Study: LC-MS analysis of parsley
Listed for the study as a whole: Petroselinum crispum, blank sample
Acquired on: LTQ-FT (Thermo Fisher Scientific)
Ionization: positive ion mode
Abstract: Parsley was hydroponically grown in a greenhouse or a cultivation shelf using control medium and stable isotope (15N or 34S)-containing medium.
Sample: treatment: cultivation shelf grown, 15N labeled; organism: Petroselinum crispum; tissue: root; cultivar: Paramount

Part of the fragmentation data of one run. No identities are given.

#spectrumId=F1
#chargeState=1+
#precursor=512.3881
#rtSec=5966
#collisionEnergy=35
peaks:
494.4786(100)
484.5538(70)
374.4454(43)
482.5182(34)
470.5422(33)
372.3548(27)
373.2852(25)
400.3896(22)
453.4127(21)
495.6030(20)

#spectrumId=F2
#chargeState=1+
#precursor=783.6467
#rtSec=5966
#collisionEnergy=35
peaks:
453.4983(100)
671.6722(40)
645.6684(32)
531.4310(31)
643.6234(26)
765.7396(24)
644.6579(24)
685.7347(23)
455.5173(23)
633.7044(18)

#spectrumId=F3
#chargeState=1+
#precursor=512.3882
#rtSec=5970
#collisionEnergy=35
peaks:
494.5632(100)
484.4004(73)
374.4005(49)
470.5179(35)
471.5511(35)
373.3994(31)
400.4066(29)
453.4698(29)
372.3687(25)
414.4290(21)

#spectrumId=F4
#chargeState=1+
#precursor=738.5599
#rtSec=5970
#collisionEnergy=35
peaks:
710.7337(100)
600.5244(70)
708.7969(70)
720.6378(63)
598.6218(57)
682.8729(53)
599.4918(53)
697.7017(45)
719.6933(34)
500.5655(32)

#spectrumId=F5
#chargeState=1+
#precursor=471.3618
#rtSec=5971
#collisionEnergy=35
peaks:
453.4471(100)
333.3039(92)
373.2144(90)
443.4964(54)
332.2695(51)
359.2943(51)
454.5265(48)
345.2914(47)
331.3097(44)
233.0938(39)

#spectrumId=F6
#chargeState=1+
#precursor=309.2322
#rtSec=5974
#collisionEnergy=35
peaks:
192.1436(100)
117.9658(27)
292.2669(16)
210.1427(11)
268.3058(11)
307.2831(10)
223.1235(10)
209.1420(9)
224.1785(8)
294.3567(7)

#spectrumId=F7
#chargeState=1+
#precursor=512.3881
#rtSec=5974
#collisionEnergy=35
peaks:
494.5413(100)
374.4463(47)
482.4954(36)
470.4868(34)
372.4376(32)
493.7411(31)
453.5492(29)
471.5385(28)
495.5908(27)
400.3737(23)

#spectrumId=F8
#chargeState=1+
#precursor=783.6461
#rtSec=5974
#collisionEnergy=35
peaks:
453.5013(100)
671.7341(40)
643.6088(38)
531.4866(35)
645.8005(30)
685.7319(30)
765.9070(26)
644.7400(25)
657.8565(24)
684.7724(23)

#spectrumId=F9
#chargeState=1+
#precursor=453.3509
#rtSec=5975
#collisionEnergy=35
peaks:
355.3342(100)
341.3773(76)
369.3295(55)
315.2818(52)
243.2089(43)
327.2938(42)
313.2021(36)
229.1382(34)
257.1548(29)
354.3781(24)

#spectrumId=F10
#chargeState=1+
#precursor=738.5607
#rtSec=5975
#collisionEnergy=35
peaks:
710.8417(100)
720.7069(89)
600.7056(87)
682.7086(63)
599.5532(60)
640.6662(51)
708.7640(50)
598.5792(50)
697.5956(49)
719.7321(33)

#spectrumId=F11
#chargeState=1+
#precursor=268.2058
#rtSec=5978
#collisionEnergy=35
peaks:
182.0982(100)
196.1073(64)
197.1384(40)
183.0849(26)
184.1779(18)
210.1349(14)
198.1886(13)
211.1186(9)
168.0778(9)
130.0830(8)

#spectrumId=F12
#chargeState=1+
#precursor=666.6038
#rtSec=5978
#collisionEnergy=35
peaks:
648.5797(100)
647.7372(30)
649.5591(30)
553.7943(25)
413.7231(20)
433.2703(17)
620.9324(15)
469.8670(13)
568.0056(13)
631.6089(12)

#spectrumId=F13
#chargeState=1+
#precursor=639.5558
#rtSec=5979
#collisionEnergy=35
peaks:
389.3396(100)
594.7036(76)
406.9337(70)
282.3088(58)
621.6046(54)
622.5242(26)
390.3571(20)
387.3286(15)
408.0314(11)
406.0331(10)

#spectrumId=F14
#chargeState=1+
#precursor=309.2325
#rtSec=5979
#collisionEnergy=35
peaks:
192.1678(100)
117.9872(29)
307.3021(13)
292.3322(13)
210.1024(12)
268.2978(12)
209.1049(10)
223.1071(9)
224.1847(9)
211.1259(8)

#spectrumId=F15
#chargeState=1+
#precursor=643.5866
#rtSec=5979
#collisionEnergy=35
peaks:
625.5560(100)
596.8209(63)
624.7234(43)
544.5770(40)
282.3337(37)
283.2836(36)
516.6768(24)
596.1891(23)
392.3406(22)
504.4508(22)

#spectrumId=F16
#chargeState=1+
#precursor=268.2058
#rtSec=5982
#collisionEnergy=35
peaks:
182.0882(100)
196.1255(53)
197.1556(37)
183.0940(23)
184.0981(16)
210.1216(15)
198.1774(12)
214.1108(9)
211.2211(8)
168.0483(8)

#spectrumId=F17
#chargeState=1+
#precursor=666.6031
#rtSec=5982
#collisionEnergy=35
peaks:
648.7369(100)
649.6160(31)
648.0009(22)
622.8423(18)
590.9525(16)
457.4823(16)
220.0076(11)
391.4438(11)
505.3768(10)
503.7829(10)

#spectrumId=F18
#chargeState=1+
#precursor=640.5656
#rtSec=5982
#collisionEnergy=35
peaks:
389.3167(100)
621.5777(68)
407.0386(53)
622.6164(23)
406.4015(21)
387.2643(12)
371.4141(12)
611.6260(12)
390.2419(10)
594.8890(9)

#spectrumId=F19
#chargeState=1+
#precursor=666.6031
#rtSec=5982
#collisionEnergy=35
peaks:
649.7560(100)
537.5508(63)
648.9577(40)
229.2622(11)
475.4982(10)
527.7193(10)
311.3540(9)
539.6716(9)
471.4476(8)
609.5580(8)

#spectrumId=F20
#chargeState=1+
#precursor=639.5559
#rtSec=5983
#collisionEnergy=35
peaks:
389.2741(100)
621.6268(83)
407.0450(58)
620.8096(19)
371.3163(17)
611.7222(15)
387.1871(11)
369.3549(10)
406.3346(9)
563.3482(8)

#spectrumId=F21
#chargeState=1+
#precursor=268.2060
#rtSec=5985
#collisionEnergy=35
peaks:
182.1062(100)
196.1328(59)
197.1376(39)
183.0933(26)
184.1183(16)
210.0873(15)
198.1922(11)
238.1516(10)
214.2295(8)
129.9515(8)

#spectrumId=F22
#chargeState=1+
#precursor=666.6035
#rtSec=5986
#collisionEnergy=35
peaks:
648.6848(100)
649.6421(34)
622.5361(21)
536.6777(19)
389.1713(14)
647.6989(14)
527.5440(13)
565.2609(12)
636.8414(9)
564.4561(9)

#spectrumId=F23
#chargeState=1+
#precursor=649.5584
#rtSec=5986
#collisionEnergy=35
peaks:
575.6432(100)
369.3661(36)
631.5162(34)
593.4888(30)
630.6347(18)
592.7427(15)
351.4238(13)
311.2464(9)
613.8651(6)
367.3577(4)

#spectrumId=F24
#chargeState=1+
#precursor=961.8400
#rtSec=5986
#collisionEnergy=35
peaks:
625.6213(100)
642.9670(61)
888.0352(16)
373.4107(9)
666.0978(4)
429.3608(3)
943.7764(3)
641.8712(2)
391.3510(2)
447.1555(2)

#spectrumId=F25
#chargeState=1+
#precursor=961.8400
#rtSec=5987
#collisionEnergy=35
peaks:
625.5613(100)
643.0582(47)
887.9395(15)
626.6081(13)
644.1381(8)
642.2493(8)
373.2812(6)
429.4742(4)
666.0081(4)
889.1304(3)

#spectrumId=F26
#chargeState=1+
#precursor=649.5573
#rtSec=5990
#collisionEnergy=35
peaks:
575.6740(100)
593.2383(57)
369.3609(35)
631.5616(28)
630.6588(19)
351.3373(16)
323.3292(12)
311.2186(8)
592.4552(7)
613.6335(6)

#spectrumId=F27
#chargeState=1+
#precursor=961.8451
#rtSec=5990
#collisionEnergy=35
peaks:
625.5328(100)
643.0876(53)
887.9348(17)
642.4166(10)
373.2483(7)
665.9144(6)
942.8996(3)
943.8041(3)
641.7908(3)
644.4069(2)

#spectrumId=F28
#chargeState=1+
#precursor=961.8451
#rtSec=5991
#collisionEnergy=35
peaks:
625.5551(100)
643.0756(52)
626.5795(15)
887.9848(12)
373.3084(8)
644.2405(5)
889.0460(5)
642.1304(5)
666.0734(4)
391.1361(3)

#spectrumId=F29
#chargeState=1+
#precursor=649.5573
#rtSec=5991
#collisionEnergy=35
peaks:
575.5831(100)
369.3373(42)
593.3002(37)
576.6767(35)
632.6650(22)
631.5238(17)
351.2338(15)
594.1121(14)
592.5695(11)
245.2651(9)

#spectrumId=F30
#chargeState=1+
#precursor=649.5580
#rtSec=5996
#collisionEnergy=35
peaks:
575.6379(100)
593.3405(51)
631.4893(28)
351.3987(20)
311.3086(14)
630.4351(12)
613.5904(9)
479.4636(8)
368.8067(6)
617.3857(5)

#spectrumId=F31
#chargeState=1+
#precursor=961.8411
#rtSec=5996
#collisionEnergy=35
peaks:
625.5340(100)
642.9587(56)
888.0590(13)
373.2617(8)
641.9738(4)
391.1765(3)
429.4287(3)
665.7549(2)
942.6731(2)
887.4387(2)

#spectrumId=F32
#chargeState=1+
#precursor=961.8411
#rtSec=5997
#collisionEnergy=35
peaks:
625.5825(100)
643.0406(52)
887.9828(15)
626.6698(15)
644.1746(11)
373.3234(8)
642.2746(7)
429.3642(5)
390.9993(4)
889.0809(4)

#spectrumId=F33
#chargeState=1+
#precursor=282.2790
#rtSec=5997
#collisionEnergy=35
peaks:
265.2292(100)
247.3009(85)
149.1254(8)
163.0618(8)
135.0401(7)
177.1519(7)
212.2382(6)
94.9724(5)
123.1031(5)
151.1065(4)

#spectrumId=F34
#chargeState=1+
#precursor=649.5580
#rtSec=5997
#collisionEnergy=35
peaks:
575.6393(100)
369.2791(42)
593.4286(41)
576.6236(36)
631.5441(28)
632.8552(27)
351.3196(18)
323.3314(13)
592.7657(12)
594.4316(11)

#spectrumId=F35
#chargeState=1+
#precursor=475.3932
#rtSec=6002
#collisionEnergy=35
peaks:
457.4562(100)
335.2928(34)
349.3017(28)
336.2875(26)
337.3144(23)
321.2495(18)
363.3842(15)
447.4594(14)
305.3075(14)
237.2014(13)

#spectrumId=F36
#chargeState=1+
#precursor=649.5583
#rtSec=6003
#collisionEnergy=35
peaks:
575.6055(100)
593.4190(44)
369.2081(37)
632.6695(34)
576.6645(28)
631.4844(26)
479.4512(17)
592.8096(14)
351.3709(14)
594.2086(11)

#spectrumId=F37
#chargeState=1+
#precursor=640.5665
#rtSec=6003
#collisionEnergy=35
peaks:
594.5887(100)
389.3448(95)
282.2675(84)
621.5777(77)
622.6525(57)
406.9693(52)
611.6196(20)
371.3666(20)
390.3634(20)
387.2245(16)

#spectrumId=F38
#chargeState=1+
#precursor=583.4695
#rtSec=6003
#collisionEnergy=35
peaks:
509.4836(100)
565.5331(59)
527.6298(42)
564.6192(41)
387.3485(24)
379.4388(23)
329.3699(18)
365.3439(16)
339.3841(16)
393.4229(15)

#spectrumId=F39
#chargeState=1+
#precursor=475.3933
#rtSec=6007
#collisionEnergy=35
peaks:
457.5315(100)
335.3264(22)
405.3945(20)
419.4728(19)
377.4618(16)
337.3539(15)
317.2260(14)
321.3735(14)
391.4540(13)
347.3859(13)

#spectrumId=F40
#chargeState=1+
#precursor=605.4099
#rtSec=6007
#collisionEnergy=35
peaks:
587.5421(100)
411.3946(27)
586.4760(20)
569.5717(12)
347.3925(11)
345.2078(8)
375.3763(8)
287.3342(8)
559.7186(7)
389.3314(7)

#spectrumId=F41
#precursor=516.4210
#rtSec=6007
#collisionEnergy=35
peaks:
498.5594(100)
497.5009(32)
270.1933(31)
377.4621(27)
387.4052(22)
376.3927(17)
388.4239(14)
486.5580(13)
446.5208(12)
459.5173(12)

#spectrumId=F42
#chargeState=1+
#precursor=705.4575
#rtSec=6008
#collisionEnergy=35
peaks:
687.5575(100)
686.5854(39)
669.6203(15)
589.4989(9)
645.5943(9)
607.6850(8)
621.5412(8)
345.3651(6)
659.6741(6)
603.5449(6)

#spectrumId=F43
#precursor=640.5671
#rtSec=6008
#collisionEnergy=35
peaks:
621.5992(100)
389.2853(78)
406.9255(61)
622.6065(45)
371.4243(38)
611.6476(26)
387.2824(14)
369.4106(14)
390.3717(13)
607.4626(11)

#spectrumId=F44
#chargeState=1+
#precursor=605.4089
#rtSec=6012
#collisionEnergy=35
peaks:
587.5612(100)
586.7095(18)
569.5894(14)
347.3355(14)
453.4794(9)
427.3307(9)
411.3500(8)
485.5645(8)
287.1959(8)
559.5781(7)

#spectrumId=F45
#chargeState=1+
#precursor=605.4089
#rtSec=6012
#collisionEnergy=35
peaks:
587.5463(100)
588.6426(35)
411.4547(16)
347.3290(14)
287.1862(10)
569.6376(8)
453.4132(7)
207.1601(7)
559.6030(7)
375.3176(7)

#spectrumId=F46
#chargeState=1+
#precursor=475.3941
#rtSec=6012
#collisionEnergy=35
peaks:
457.5075(100)
405.4422(24)
417.4505(22)
349.3499(18)
377.3465(14)
337.3341(13)
431.4677(13)
305.3608(12)
345.2089(12)
456.7242(12)

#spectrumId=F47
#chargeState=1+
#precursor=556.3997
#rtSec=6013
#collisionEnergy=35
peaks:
510.4705(100)
538.5765(77)
537.6104(68)
509.4919(41)
327.3590(35)
513.5342(32)
539.4621(29)
369.2015(28)
314.6707(26)
527.6107(25)

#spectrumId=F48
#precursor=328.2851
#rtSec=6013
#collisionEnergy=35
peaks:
310.3339(100)
309.3221(25)
250.2471(11)
281.1978(11)
268.2526(10)
129.1094(8)
300.2455(8)
270.2504(7)
173.0256(7)
131.0090(7)

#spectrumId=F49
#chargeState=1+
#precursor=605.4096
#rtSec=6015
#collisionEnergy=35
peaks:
587.5696(100)
586.7955(19)
347.3247(15)
411.4479(11)
559.6024(10)
453.4454(10)
569.6757(9)
287.3473(8)
389.3665(7)
427.3833(7)

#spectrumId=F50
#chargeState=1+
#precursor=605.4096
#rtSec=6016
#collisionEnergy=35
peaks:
587.5449(100)
588.5860(33)
411.3451(15)
347.4244(15)
569.6191(11)
427.3522(10)
453.4642(9)
479.3903(7)
375.3760(7)
287.3143(7)

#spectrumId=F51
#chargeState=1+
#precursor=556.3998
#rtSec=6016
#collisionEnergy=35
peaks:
537.5034(100)
509.5788(62)
538.5124(50)
510.4205(37)
498.4399(28)
528.2625(18)
539.4500(17)
511.4893(17)
514.5776(14)
466.9606(14)

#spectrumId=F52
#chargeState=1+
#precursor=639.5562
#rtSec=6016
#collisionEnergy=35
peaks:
621.6159(100)
620.8237(53)
611.5799(36)
389.2842(32)
371.3879(28)
407.0602(15)
369.2556(12)
603.4869(9)
505.3416(8)
580.4667(7)

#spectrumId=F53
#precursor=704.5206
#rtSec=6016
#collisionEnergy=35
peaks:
686.5460(100)
685.6085(57)
687.5665(26)
668.7660(18)
659.8260(14)
642.7222(10)
429.4248(9)
658.1714(9)
518.8906(8)
392.3988(8)

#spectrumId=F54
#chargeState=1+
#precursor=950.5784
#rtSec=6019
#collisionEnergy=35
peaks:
931.8167(100)
933.8498(72)
819.8151(51)
848.8640(41)
889.6811(41)
816.1691(30)
875.9597(30)
907.5917(26)
697.6011(24)
833.2656(23)

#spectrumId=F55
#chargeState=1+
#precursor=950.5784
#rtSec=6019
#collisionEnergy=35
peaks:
932.8510(100)
933.8548(94)
934.9515(76)
891.7998(67)
482.4668(45)
661.8505(45)
503.2861(40)
475.3884(40)
904.3463(34)
431.1671(31)

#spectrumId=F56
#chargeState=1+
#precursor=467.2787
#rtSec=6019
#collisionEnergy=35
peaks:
353.1957(100)
421.3053(14)
449.3642(11)
418.3583(6)
439.5011(5)
351.2561(3)
417.3749(3)
436.3247(3)
337.2204(3)
329.3152(2)

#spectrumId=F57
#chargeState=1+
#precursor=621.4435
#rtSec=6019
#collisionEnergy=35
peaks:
411.4219(100)
603.5209(55)
410.2969(45)
602.6297(38)
585.5901(12)
363.1667(11)
589.5422(10)
561.5985(9)
563.5564(7)
505.5187(7)

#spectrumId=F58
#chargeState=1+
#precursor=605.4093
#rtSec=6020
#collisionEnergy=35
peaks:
587.5506(100)
588.5589(27)
411.3670(12)
347.3822(9)
569.5255(8)
453.3903(8)
485.3235(5)
427.3826(5)
345.2905(5)
207.0830(4)

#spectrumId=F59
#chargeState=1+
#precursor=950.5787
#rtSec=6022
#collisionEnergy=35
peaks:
931.8743(100)
723.7240(96)
875.6776(87)
661.6807(81)
932.7297(62)
606.6441(60)
768.9149(57)
515.4467(56)
863.4814(53)
741.7267(51)

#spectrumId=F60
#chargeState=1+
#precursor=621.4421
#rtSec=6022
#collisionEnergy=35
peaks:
411.2593(100)
603.6519(2)

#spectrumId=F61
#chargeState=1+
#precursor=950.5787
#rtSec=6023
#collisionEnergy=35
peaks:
933.1542(100)
934.6987(89)
933.8313(75)
543.2350(49)
790.8644(38)
431.2152(37)
890.5154(36)
869.5025(35)
846.7724(33)
763.6434(32)

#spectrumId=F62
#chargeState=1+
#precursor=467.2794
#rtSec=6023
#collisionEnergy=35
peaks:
353.2279(100)
421.3234(14)
449.3900(12)
418.3948(5)
439.4327(5)
417.3401(3)
351.3126(3)
400.4887(3)
367.3916(3)
393.3268(2)

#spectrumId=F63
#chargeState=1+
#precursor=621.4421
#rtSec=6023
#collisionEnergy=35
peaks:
411.3171(100)
412.3330(12)
603.5567(2)

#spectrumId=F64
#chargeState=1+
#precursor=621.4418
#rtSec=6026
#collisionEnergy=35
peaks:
411.3261(100)
603.4606(1)
393.4575(1)

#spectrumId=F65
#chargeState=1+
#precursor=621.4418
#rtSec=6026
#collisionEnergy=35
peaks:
411.3336(100)
412.3491(6)
603.5746(1)

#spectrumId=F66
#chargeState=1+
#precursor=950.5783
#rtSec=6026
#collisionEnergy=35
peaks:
931.8087(100)
933.7766(70)
887.7239(27)
933.0051(24)
551.2736(21)
889.4467(21)
778.1495(18)
431.2546(18)
750.3724(16)
541.6644(14)

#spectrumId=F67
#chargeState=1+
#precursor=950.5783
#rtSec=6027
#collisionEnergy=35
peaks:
933.6719(100)
932.8455(98)
907.0113(54)
747.7789(45)
309.2151(41)
687.4553(38)
676.5714(38)
905.6129(35)
661.4144(35)
856.3994(35)

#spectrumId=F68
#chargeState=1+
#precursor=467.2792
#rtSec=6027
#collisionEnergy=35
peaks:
353.2187(100)
421.3193(21)
449.4129(13)
418.3412(6)
439.4389(6)
351.3588(3)
367.1568(3)
400.4069(3)
337.2362(3)
329.2383(2)

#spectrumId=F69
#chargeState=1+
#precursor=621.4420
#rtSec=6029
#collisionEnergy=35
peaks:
411.3458(100)
412.4151(4)
603.6055(1)

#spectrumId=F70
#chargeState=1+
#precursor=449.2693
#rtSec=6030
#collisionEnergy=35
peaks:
299.2507(100)
393.2892(96)
434.3531(94)
431.3603(67)
335.2150(49)
421.4771(45)
419.3600(43)
418.4034(37)
337.2883(34)
233.1353(33)

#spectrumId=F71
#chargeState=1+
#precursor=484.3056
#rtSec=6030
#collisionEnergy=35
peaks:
466.3748(100)
465.3519(75)
425.3646(17)
421.2212(13)
442.5352(9)
424.4050(8)
453.4966(7)
426.4472(7)
414.9814(7)
396.6661(6)

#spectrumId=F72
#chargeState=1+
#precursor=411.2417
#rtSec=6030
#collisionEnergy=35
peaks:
393.3434(100)
365.3627(31)
349.3142(23)
351.3358(10)
375.2031(8)
204.9806(8)
363.2683(8)
339.4160(6)
267.1167(5)
255.2152(5)

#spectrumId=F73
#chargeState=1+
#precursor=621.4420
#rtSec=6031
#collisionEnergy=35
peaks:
412.3546(100)
411.3248(74)
605.5157(15)
604.5516(10)
563.4764(4)
586.6588(3)
493.4982(3)
577.5267(2)
507.3043(2)
579.5504(2)

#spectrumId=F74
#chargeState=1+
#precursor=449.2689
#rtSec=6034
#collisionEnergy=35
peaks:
299.1941(100)
434.4109(89)
393.3813(75)
431.4105(55)
421.4603(40)
351.1638(35)
337.2835(34)
418.3825(33)
419.3925(32)
311.0633(26)

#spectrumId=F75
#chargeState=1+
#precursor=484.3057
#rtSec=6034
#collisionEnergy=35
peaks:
466.3659(100)
465.4326(76)
415.3456(29)
438.3849(14)
416.2127(14)
421.2763(12)
341.9765(11)
442.7285(11)
403.4674(10)
452.7593(9)

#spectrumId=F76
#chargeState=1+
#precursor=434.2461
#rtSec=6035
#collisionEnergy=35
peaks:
321.2164(100)
310.2139(79)
337.2497(73)
380.2188(38)
349.1916(37)
323.1869(24)
322.2321(22)
419.3381(18)
336.3333(18)
417.3438(15)

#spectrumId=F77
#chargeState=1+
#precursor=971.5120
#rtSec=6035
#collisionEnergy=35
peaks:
953.1589(100)
952.4445(55)
613.5417(32)
911.7559(30)
954.0020(30)
925.5071(28)
411.4041(27)
690.7718(26)
823.5982(22)
822.6420(19)

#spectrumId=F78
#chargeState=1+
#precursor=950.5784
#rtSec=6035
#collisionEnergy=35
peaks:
935.8499(100)
933.7551(14)
701.5233(14)
697.7665(11)
934.7698(10)
431.3044(7)
891.8549(5)
907.8644(5)
639.7960(4)
853.3876(4)

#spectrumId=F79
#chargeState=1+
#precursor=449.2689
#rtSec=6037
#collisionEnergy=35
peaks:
299.2327(100)
434.4361(89)
393.3225(56)
431.3750(55)
418.4083(47)
419.3874(45)
421.3493(41)
337.2785(40)
233.1367(31)
351.3198(30)

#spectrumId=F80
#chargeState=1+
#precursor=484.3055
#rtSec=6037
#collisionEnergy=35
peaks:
466.4043(100)
465.4147(53)
311.0304(10)
467.4925(8)
301.1613(7)
325.3198(6)
395.2499(6)
410.3995(6)
414.9959(6)
421.4399(6)

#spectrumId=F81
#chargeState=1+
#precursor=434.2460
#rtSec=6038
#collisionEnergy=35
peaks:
321.2015(100)
310.2172(76)
337.2518(73)
349.3612(35)
380.3536(35)
322.2401(23)
323.2134(21)
417.3373(16)
336.2623(16)
324.2245(15)

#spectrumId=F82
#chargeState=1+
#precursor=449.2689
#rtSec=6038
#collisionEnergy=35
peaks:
299.1983(100)
337.1684(62)
419.3889(59)
431.3527(55)
418.3745(48)
421.3730(47)
393.3283(39)
432.4212(38)
233.1061(36)
351.2334(35)

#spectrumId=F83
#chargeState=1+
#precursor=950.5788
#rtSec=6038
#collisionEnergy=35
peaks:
935.9014(100)
701.5105(17)
933.6974(16)
697.7470(16)
431.1111(10)
503.2830(6)
707.6260(6)
433.4101(5)
908.7538(4)
917.6310(4)

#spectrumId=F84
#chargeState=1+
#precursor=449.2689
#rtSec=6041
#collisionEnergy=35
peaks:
299.1710(100)
431.3303(72)
421.3763(62)
419.3495(61)
418.4190(60)
337.2441(49)
417.4376(49)
351.2283(46)
393.3536(33)
434.3671(33)

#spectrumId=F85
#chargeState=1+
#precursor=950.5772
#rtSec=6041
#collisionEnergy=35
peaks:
935.9681(100)
701.4966(16)
697.6494(15)
431.0867(10)
933.7219(10)
891.8929(7)
599.2604(5)
728.7354(5)
934.7730(5)
508.5795(4)

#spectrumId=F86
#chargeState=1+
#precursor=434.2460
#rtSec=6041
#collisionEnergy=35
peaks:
321.1830(100)
310.2333(83)
337.2555(72)
380.2587(39)
349.2297(36)
323.2133(25)
322.1978(18)
417.3298(17)
336.2198(16)
324.1915(15)

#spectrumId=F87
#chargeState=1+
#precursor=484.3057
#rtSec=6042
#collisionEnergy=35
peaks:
467.4339(100)
466.5288(43)
317.1929(30)
421.3315(27)
439.3403(25)
443.4329(25)
386.3407(24)
369.3438(24)
427.1118(20)
453.4043(18)

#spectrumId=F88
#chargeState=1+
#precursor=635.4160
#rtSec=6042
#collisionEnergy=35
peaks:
617.5709(100)
616.6948(32)
505.4930(23)
599.6572(8)
603.6514(7)
574.6202(5)
533.5724(5)
585.5743(5)
504.5231(4)
439.4862(4)

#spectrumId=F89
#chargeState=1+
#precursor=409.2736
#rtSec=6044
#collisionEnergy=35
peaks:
391.3094(100)
373.3009(64)
243.1401(37)
333.3833(29)
225.1556(12)
355.4172(11)
351.3105(5)
321.3680(4)
271.3162(4)
315.2881(4)

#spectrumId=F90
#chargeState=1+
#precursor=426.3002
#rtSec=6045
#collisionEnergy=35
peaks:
407.3446(100)
409.3921(82)
408.3313(77)
391.4035(47)
380.4178(17)
397.4790(16)
297.2532(15)
365.2378(14)
367.3022(14)
389.3547(13)

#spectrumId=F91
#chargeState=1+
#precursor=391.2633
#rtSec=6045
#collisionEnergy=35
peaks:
363.2993(100)
229.1059(87)
373.3510(61)
225.1186(55)
283.1974(31)
307.2488(25)
333.3157(24)
257.2257(22)
297.2112(21)
281.2878(19)

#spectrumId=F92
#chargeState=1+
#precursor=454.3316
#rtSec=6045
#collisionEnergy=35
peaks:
409.3301(100)
391.3246(55)
373.3562(29)
355.3592(7)
225.1452(5)
315.2720(4)
207.0840(4)
289.1731(3)
435.3529(2)
243.1489(2)

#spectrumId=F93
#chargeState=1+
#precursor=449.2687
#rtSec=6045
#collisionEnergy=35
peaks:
299.2309(100)
421.3579(91)
418.4240(88)
431.3355(83)
419.3580(77)
417.4571(76)
337.2540(58)
434.3828(57)
351.2529(55)
389.3522(51)

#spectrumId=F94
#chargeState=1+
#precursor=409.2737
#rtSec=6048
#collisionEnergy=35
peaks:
391.3000(100)
373.3169(62)
243.2101(28)
333.2539(26)
355.4227(10)
225.1630(9)
315.2955(6)
351.2824(5)
321.3495(4)
289.3007(4)

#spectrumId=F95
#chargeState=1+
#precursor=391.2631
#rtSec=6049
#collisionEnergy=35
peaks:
363.3070(100)
229.0821(79)
225.2125(43)
373.3794(41)
283.2672(39)
307.3126(39)
281.2612(31)
257.1693(21)
159.0613(21)
297.2025(20)

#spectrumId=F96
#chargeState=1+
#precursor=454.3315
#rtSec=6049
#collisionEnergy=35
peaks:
409.3358(100)
391.3105(60)
373.3640(35)
333.3958(9)
355.3965(6)
225.1847(6)
207.1297(4)
289.2465(4)
315.2719(3)
271.2389(3)

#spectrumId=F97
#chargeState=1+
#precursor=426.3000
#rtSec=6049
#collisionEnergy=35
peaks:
408.3892(100)
407.4166(62)
409.4511(31)
298.3427(21)
398.4074(15)
397.4412(14)
383.4251(14)
367.3155(13)
381.3739(12)
373.3469(12)

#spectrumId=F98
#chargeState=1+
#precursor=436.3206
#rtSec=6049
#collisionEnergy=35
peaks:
391.3368(100)

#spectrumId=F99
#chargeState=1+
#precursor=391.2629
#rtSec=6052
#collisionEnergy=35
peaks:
363.2982(100)
229.1525(76)
307.1912(48)
283.2181(43)
281.1940(42)
225.2031(36)
373.3706(26)
297.2391(22)
159.0072(20)
183.0547(17)

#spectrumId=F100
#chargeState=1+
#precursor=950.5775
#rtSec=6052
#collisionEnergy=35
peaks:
769.4389(100)
931.7831(94)
903.6487(80)
761.6509(49)
932.7812(48)
920.9866(44)
894.0124(40)
810.3129(38)
914.0005(37)
565.1362(36)

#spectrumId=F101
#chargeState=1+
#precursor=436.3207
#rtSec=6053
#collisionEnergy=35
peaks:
391.2954(100)

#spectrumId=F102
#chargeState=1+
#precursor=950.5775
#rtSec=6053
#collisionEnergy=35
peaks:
933.5689(100)
932.9341(94)
708.1565(49)
891.4653(48)
936.4547(44)
915.3420(44)
935.4780(40)
905.2039(37)
508.8716(31)
893.7914(31)

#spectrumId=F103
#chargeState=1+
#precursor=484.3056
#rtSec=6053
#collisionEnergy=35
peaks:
467.4009(100)
466.4091(52)
421.2699(23)
457.4874(21)
453.2339(17)
427.2425(16)
317.2545(14)
387.3172(12)
435.3480(11)
439.3952(11)

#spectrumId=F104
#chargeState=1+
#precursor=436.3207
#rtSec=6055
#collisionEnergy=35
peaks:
391.3197(100)

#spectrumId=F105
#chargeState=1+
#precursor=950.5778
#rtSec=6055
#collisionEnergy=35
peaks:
932.0201(100)
889.8069(59)
933.7831(51)
642.9808(51)
731.4869(42)
918.1832(42)
756.2923(36)
903.7654(36)
905.3310(35)
839.9738(32)

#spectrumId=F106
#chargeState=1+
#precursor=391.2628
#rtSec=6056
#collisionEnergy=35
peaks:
229.1217(100)
363.3705(95)
307.2395(74)
281.1990(62)
283.2103(51)
225.1714(43)
373.3569(41)
364.4299(36)
159.0851(30)
297.2766(25)

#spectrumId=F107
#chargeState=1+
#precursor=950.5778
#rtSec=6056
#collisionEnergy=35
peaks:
932.8984(100)
933.9217(75)
935.7693(48)
887.9241(47)
718.1595(37)
763.7110(30)
449.3076(29)
934.9191(26)
705.8511(25)
919.9973(23)

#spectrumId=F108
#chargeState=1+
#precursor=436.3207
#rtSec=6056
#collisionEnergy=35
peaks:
391.3194(100)
392.3185(38)

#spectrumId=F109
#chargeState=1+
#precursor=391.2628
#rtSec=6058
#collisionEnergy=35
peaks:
229.0790(100)
363.3029(90)
307.2263(82)
364.3080(72)
281.2259(68)
283.2230(55)
225.1522(43)
373.3295(38)
308.2318(35)
159.0540(32)

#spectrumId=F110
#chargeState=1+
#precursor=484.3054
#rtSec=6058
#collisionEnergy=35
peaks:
466.3869(100)
467.3456(17)
464.8652(11)
439.4712(6)
275.2579(5)
398.0299(5)
370.3467(5)
381.1813(5)
283.3037(5)
359.3931(5)

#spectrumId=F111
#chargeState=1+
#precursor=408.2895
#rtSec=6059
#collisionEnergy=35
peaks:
391.3083(100)
389.4096(17)
377.4197(11)
350.3073(3)
380.2552(3)
347.1803(3)
372.3806(3)
362.2797(2)
195.1565(2)
366.3769(2)

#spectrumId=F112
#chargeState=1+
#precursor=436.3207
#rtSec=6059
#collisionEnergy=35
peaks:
391.3679(100)
392.3427(28)

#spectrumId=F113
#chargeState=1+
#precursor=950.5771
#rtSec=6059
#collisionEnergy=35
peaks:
931.6180(100)
932.9238(87)
933.7556(85)
889.7667(43)
770.5452(41)
766.9343(39)
868.7089(39)
413.1724(38)
810.7626(30)
689.7662(24)

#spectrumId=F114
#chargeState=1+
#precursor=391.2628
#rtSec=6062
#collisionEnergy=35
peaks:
229.0663(100)
363.3269(82)
364.4091(80)
307.2299(79)
281.1942(68)
283.2005(46)
225.1594(44)
373.3108(39)
308.2318(36)
230.1291(36)

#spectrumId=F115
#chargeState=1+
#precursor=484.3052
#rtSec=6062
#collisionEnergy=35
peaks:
466.3660(100)
465.4413(80)
275.3461(16)
284.2728(10)
283.1434(9)
467.3710(9)
420.4631(6)
442.2690(4)
455.3443(4)
296.9789(4)

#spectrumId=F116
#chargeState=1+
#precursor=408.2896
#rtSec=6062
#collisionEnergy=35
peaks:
390.4359(100)
391.2794(44)
389.3893(36)
377.3014(30)
351.3846(18)
349.3710(10)
372.4556(10)
348.3436(9)
239.2179(9)
380.1437(8)

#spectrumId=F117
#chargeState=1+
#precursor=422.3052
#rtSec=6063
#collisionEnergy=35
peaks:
391.3170(100)
239.1697(3)
403.3935(1)

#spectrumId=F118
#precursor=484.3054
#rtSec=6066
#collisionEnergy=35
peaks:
466.2904(100)
465.3556(45)
283.1364(31)
284.2911(18)
438.3680(9)
442.6967(8)
441.4132(7)
467.3997(6)
275.2469(5)
399.3722(5)
